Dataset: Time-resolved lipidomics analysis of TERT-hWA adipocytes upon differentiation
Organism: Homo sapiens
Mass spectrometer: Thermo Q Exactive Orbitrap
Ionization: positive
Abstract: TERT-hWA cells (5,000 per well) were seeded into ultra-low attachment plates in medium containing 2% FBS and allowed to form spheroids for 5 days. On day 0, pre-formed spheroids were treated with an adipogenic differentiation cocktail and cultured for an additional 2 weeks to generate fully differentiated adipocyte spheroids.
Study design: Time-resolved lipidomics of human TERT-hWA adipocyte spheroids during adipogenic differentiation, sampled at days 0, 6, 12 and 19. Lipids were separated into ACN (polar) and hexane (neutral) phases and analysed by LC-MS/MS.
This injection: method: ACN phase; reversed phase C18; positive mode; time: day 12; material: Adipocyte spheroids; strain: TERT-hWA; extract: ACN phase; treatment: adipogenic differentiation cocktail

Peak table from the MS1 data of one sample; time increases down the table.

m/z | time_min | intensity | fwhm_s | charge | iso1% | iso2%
410.9401 | 30.97 | 5.6e4 | 29 | - | - | -
263.1250 | 30.97 | 4.8e4 | 21 | - | - | -
462.1470 | 31.02 | 7.0e4 | 69 | - | - | -
290.9526 | 31.02 | 5.2e4 | 24 | - | - | -
476.4191 | 31.02 | 5.2e4 | 16 | - | - | -
323.1826 | 31.02 | 4.4e4 | 13 | - | - | -
397.1840 | 31.06 | 9.2e4 | 658 | - | - | -
253.1050 | 31.06 | 7.4e4 | 597 | - | - | -
267.2320 | 31.06 | 6.9e4 | 213 | - | - | -
371.1014 | 31.06 | 6.3e4 | 50 | - | - | -
524.8348 | 31.06 | 5.6e4 | 40 | - | - | -
442.2150 | 31.06 | 5.3e4 | 19 | - | - | -
644.4953 | 31.11 | 1.1e5 | 989 | - | - | -
273.1390 | 31.11 | 6.2e4 | 72 | - | - | -
495.8343 | 31.11 | 6.2e4 | 50 | - | - | -
777.8131 | 31.11 | 5.3e4 | 35 | - | - | -
272.2587 | 31.15 | 6.0e4 | 77 | - | - | -
304.2124 | 31.15 | 5.3e4 | 42 | - | - | -
688.5214 | 31.20 | 5.2e4 | 40 | - | - | -
394.3015 | 31.24 | 1.0e5 | 1093 | - | - | -
303.2897 | 31.24 | 8.6e4 | 802 | - | - | -
536.8034 | 31.24 | 5.8e4 | 180 | - | - | -
286.1653 | 31.24 | 5.1e4 | 19 | - | - | -
300.2169 | 31.28 | 6.0e4 | 114 | - | - | -
307.1519 | 31.28 | 5.6e4 | 19 | - | - | -
380.2285 | 31.28 | 5.4e4 | 45 | - | - | -
295.9426 | 31.33 | 5.3e4 | 21 | - | - | -
285.2058 | 31.33 | 4.5e4 | 24 | - | - | -
306.9435 | 31.37 | 1.3e5 | 396 | - | - | -
274.1886 | 31.37 | 8.7e4 | 682 | - | - | -
310.2004 | 31.37 | 6.1e4 | 19 | - | - | -
624.9310 | 31.37 | 5.2e4 | 45 | - | - | -
563.8220 | 31.37 | 5.2e4 | 32 | - | - | -
302.1965 | 31.42 | 1.1e5 | 978 | - | - | -
309.1313 | 31.42 | 1.1e5 | 802 | - | - | -
305.2454 | 31.42 | 6.6e4 | 178 | - | - | -
371.8850 | 31.42 | 6.4e4 | 42 | - | - | -
456.2301 | 31.42 | 5.8e4 | 32 | - | - | -
305.1721 | 31.42 | 5.3e4 | 24 | - | - | -
291.1567 | 31.42 | 4.9e4 | 40 | - | - | -
329.1575 | 31.46 | 1.8e5 | 791 | - | - | -
480.8413 | 31.46 | 1.4e5 | 1095 | - | - | -
261.2428 | 31.46 | 1.3e5 | 789 | - | - | -
469.3298 | 31.46 | 1.2e5 | 1240 | - | - | -
442.3019 | 31.46 | 1.1e5 | 997 | - | - | -
295.2269 | 31.46 | 1.0e5 | 720 | - | - | -
453.3985 | 31.46 | 1.0e5 | 746 | - | - | -
399.2499 | 31.46 | 7.5e4 | 706 | - | - | -
381.3412 | 31.46 | 7.0e4 | 321 | - | - | -
455.3140 | 31.46 | 6.7e4 | 69 | - | - | -
311.2947 | 31.50 | 6.3e4 | 27 | - | - | -
585.4764 | 31.50 | 5.6e4 | 58 | - | - | -
295.1518 | 31.55 | 1.3e5 | 810 | - | - | -
665.4614 | 31.55 | 5.9e4 | 32 | - | - | -
281.2107 | 31.55 | 5.1e4 | 19 | - | - | -
478.1788 | 31.59 | 1.1e5 | 648 | - | - | -
317.1361 | 31.59 | 8.4e4 | 898 | - | - | -
470.8124 | 31.59 | 6.7e4 | 382 | - | - | -
374.3269 | 31.59 | 6.3e4 | 130 | - | - | -
357.2039 | 31.59 | 5.7e4 | 77 | - | - | -
297.2056 | 31.59 | 4.6e4 | 50 | - | - | -
352.2482 | 31.64 | 1.3e5 | 584 | - | - | -
326.2544 | 31.64 | 6.3e4 | 103 | - | - | -
420.9686 | 31.68 | 1.0e5 | 260 | - | - | -
281.0999 | 31.68 | 5.8e4 | 21 | - | - | -
360.2014 | 31.68 | 5.0e4 | 21 | - | - | -
410.9400 | 31.68 | 5.0e4 | 13 | - | - | -
497.4250 | 31.73 | 9.1e4 | 829 | - | - | -
321.2057 | 31.73 | 6.8e4 | 93 | - | - | -
439.8724 | 31.73 | 6.5e4 | 212 | - | - | -
257.1749 | 31.73 | 6.4e4 | 66 | - | - | -
560.5215 | 31.73 | 6.2e4 | 69 | - | - | -
349.0604 | 31.77 | 1.6e5 | 949 | - | - | -
344.2279 | 31.77 | 1.3e5 | 994 | - | - | -
352.9834 | 31.77 | 1.1e5 | 669 | - | - | -
293.1363 | 31.77 | 8.8e4 | 855 | - | - | -
402.8248 | 31.77 | 7.2e4 | 90 | - | - | -
752.7915 | 31.77 | 6.4e4 | 135 | - | - | -
964.7865 | 31.77 | 6.4e4 | 13 | - | - | -
446.8885 | 31.77 | 5.7e4 | 26 | - | - | -
323.1823 | 31.77 | 5.1e4 | 29 | - | - | -
279.1941 | 31.77 | 5.1e4 | 13 | - | - | -
281.1735 | 31.81 | 1.7e5 | 1052 | - | - | -
367.1732 | 31.81 | 9.9e4 | 690 | - | - | -
317.3054 | 31.81 | 9.5e4 | 743 | - | - | -
448.3506 | 31.81 | 6.1e4 | 74 | - | - | -
330.2640 | 31.81 | 6.1e4 | 16 | - | - | -
353.2300 | 31.81 | 5.5e4 | 29 | - | - | -
341.2671 | 31.81 | 5.4e4 | 77 | - | - | -
416.3742 | 31.81 | 5.4e4 | 34 | - | - | -
408.3325 | 31.81 | 5.1e4 | 19 | - | - | -
584.4740 | 31.86 | 1.7e5 | 1047 | - | - | -
285.1312 | 31.86 | 1.6e5 | 701 | - | - | -
324.2749 | 31.86 | 1.6e5 | 826 | - | - | -
284.9935 | 31.86 | 1.5e5 | 314 | - | - | -
385.1542 | 31.86 | 1.1e5 | 714 | - | - | -
284.2668 | 31.86 | 9.9e4 | 1023 | - | - | -
395.3566 | 31.90 | 1.4e5 | 842 | - | - | -
267.1580 | 31.90 | 1.3e5 | 911 | - | - | -
268.1992 | 31.90 | 6.2e4 | 61 | - | - | -
302.1592 | 31.90 | 6.2e4 | 32 | - | - | -
305.1721 | 31.90 | 5.7e4 | 42 | - | - | -
378.3217 | 31.90 | 5.2e4 | 34 | - | - | -
391.3111 | 31.90 | 4.8e4 | 42 | - | - | -
505.8636 | 31.95 | 1.5e5 | 1119 | - | - | -
260.1860 | 31.95 | 1.5e5 | 701 | - | - | -
325.1627 | 31.95 | 1.3e5 | 547 | - | - | -
538.1461 | 31.95 | 6.6e4 | 77 | - | - | -
355.1733 | 31.95 | 6.5e4 | 183 | - | - | -
832.2421 | 31.95 | 6.3e4 | 45 | - | - | -
563.3707 | 31.95 | 6.1e4 | 50 | - | - | -
276.2618 | 31.95 | 5.1e4 | 29 | - | - | -
331.2235 | 31.99 | 1.1e5 | 872 | - | - | -
670.8379 | 31.99 | 8.1e4 | 271 | - | - | -
252.0507 | 31.99 | 6.5e4 | 45 | - | - | -
367.2101 | 31.99 | 6.5e4 | 66 | - | - | -
389.3466 | 31.99 | 6.4e4 | 34 | - | - | -
310.2005 | 31.99 | 6.3e4 | 11 | - | - | -
289.1776 | 31.99 | 6.1e4 | 239 | - | - | -
353.1940 | 31.99 | 5.9e4 | 64 | - | - | -
267.2687 | 31.99 | 5.3e4 | 35 | - | - | -
604.7911 | 31.99 | 5.0e4 | 19 | - | - | -
567.3219 | 32.03 | 1.5e5 | 925 | - | - | -
314.1963 | 32.03 | 1.4e5 | 861 | - | - | -
385.1841 | 32.03 | 1.4e5 | 483 | - | - | -
658.5109 | 32.03 | 1.3e5 | 906 | - | - | -
308.9405 | 32.03 | 1.2e5 | 369 | - | - | -
400.2335 | 32.03 | 9.8e4 | 632 | - | - | -
253.2164 | 32.03 | 9.6e4 | 735 | - | - | -
353.1575 | 32.03 | 7.9e4 | 810 | - | - | -
777.8128 | 32.03 | 6.7e4 | 69 | - | - | -
628.1939 | 32.03 | 6.2e4 | 34 | - | - | -
304.2123 | 32.03 | 5.4e4 | 24 | - | - | -
297.2056 | 32.03 | 5.4e4 | 27 | - | - | -
286.1653 | 32.03 | 5.3e4 | 40 | - | - | -
257.2115 | 32.03 | 5.0e4 | 16 | - | - | -
337.2351 | 32.08 | 1.1e5 | 632 | - | - | -
602.8507 | 32.08 | 1.1e5 | 314 | - | - | -
279.1802 | 32.08 | 5.8e4 | 42 | - | - | -
341.1575 | 32.12 | 1.7e5 | 733 | - | - | -
381.1890 | 32.12 | 1.0e5 | 799 | - | - | -
267.2320 | 32.12 | 5.8e4 | 50 | - | - | -
319.2845 | 32.12 | 5.6e4 | 37 | - | - | -
334.2951 | 32.12 | 5.5e4 | 21 | - | - | -
405.2640 | 32.12 | 5.0e4 | 37 | - | - | -
299.1469 | 32.17 | 1.6e5 | 717 | - | - | -
311.2561 | 32.17 | 1.3e5 | 1208 | - | - | -
253.1419 | 32.17 | 1.3e5 | 773 | - | - | -
341.9301 | 32.17 | 8.7e4 | 433 | - | - | -
271.1897 | 32.17 | 8.4e4 | 866 | - | - | -
332.8971 | 32.17 | 5.7e4 | 50 | - | - | -
291.1568 | 32.17 | 5.5e4 | 27 | - | - | -
816.8423 | 32.17 | 5.3e4 | 21 | - | - | -
283.1156 | 32.21 | 1.3e5 | 696 | - | - | -
265.1421 | 32.21 | 9.9e4 | 664 | - | - | -
684.8042 | 32.21 | 8.5e4 | 146 | - | - | -
311.2205 | 32.21 | 8.3e4 | 770 | - | - | -
387.1360 | 32.21 | 5.9e4 | 34 | - | - | -
384.2081 | 32.26 | 1.7e5 | 1023 | - | - | -
616.8163 | 32.26 | 1.0e5 | 268 | - | - | -
454.2933 | 32.26 | 8.0e4 | 284 | - | - | -
886.7680 | 32.26 | 6.2e4 | 32 | - | - | -
313.1623 | 32.30 | 1.7e5 | 863 | - | - | -
391.1076 | 32.30 | 1.3e5 | 946 | - | - | -
641.8383 | 32.30 | 1.0e5 | 255 | - | - | -
307.1520 | 32.30 | 5.7e4 | 32 | - | - | -
256.1626 | 32.30 | 5.0e4 | 11 | - | - | -
573.8509 | 32.34 | 1.2e5 | 260 | - | - | -
323.1469 | 32.34 | 1.2e5 | 704 | - | - | -
371.1013 | 32.34 | 6.9e4 | 64 | - | - | -
316.2121 | 32.34 | 6.5e4 | 311 | - | - | -
381.3412 | 32.34 | 6.4e4 | 29 | - | - | -
336.2381 | 32.34 | 5.4e4 | 19 | - | - | -
310.2006 | 32.34 | 5.0e4 | 19 | - | - | -
606.7878 | 32.34 | 4.8e4 | 24 | - | - | -
750.7943 | 32.39 | 9.7e4 | 231 | - | - | -
309.1677 | 32.39 | 9.5e4 | 738 | - | - | -
601.4722 | 32.39 | 5.5e4 | 19 | - | - | -
261.1102 | 32.43 | 1.4e5 | 1111 | - | - | -
682.8070 | 32.43 | 1.2e5 | 220 | - | - | -
383.1688 | 32.43 | 9.4e4 | 730 | - | - | -
283.1754 | 32.43 | 6.3e4 | 45 | - | - | -
339.1784 | 32.43 | 5.9e4 | 24 | - | - | -
493.8946 | 32.43 | 5.4e4 | 53 | - | - | -
614.8194 | 32.48 | 1.4e5 | 239 | - | - | -
369.1890 | 32.48 | 1.2e5 | 664 | - | - | -
262.0507 | 32.52 | 1.4e5 | 367 | - | - | -
818.7814 | 32.52 | 8.6e4 | 122 | - | - | -
388.2547 | 32.52 | 7.8e4 | 842 | - | - | -
462.1470 | 32.52 | 6.1e4 | 35 | - | - | -
305.2449 | 32.52 | 6.0e4 | 19 | - | - | -
416.3741 | 32.52 | 4.6e4 | 19 | - | - | -
399.3085 | 32.57 | 1.2e5 | 109 | - | - | -
355.2817 | 32.57 | 1.1e5 | 127 | - | - | -
816.8417 | 32.57 | 1.1e5 | 11 | - | - | -
456.2302 | 32.57 | 7.0e4 | 29 | - | - | -
269.0745 | 32.57 | 6.9e4 | 29 | - | - | -
402.3580 | 32.57 | 6.3e4 | 61 | - | - | -
969.7998 | 32.61 | 1.7e5 | 8 | - | - | -
626.8453 | 32.61 | 1.7e5 | 109 | - | - | -
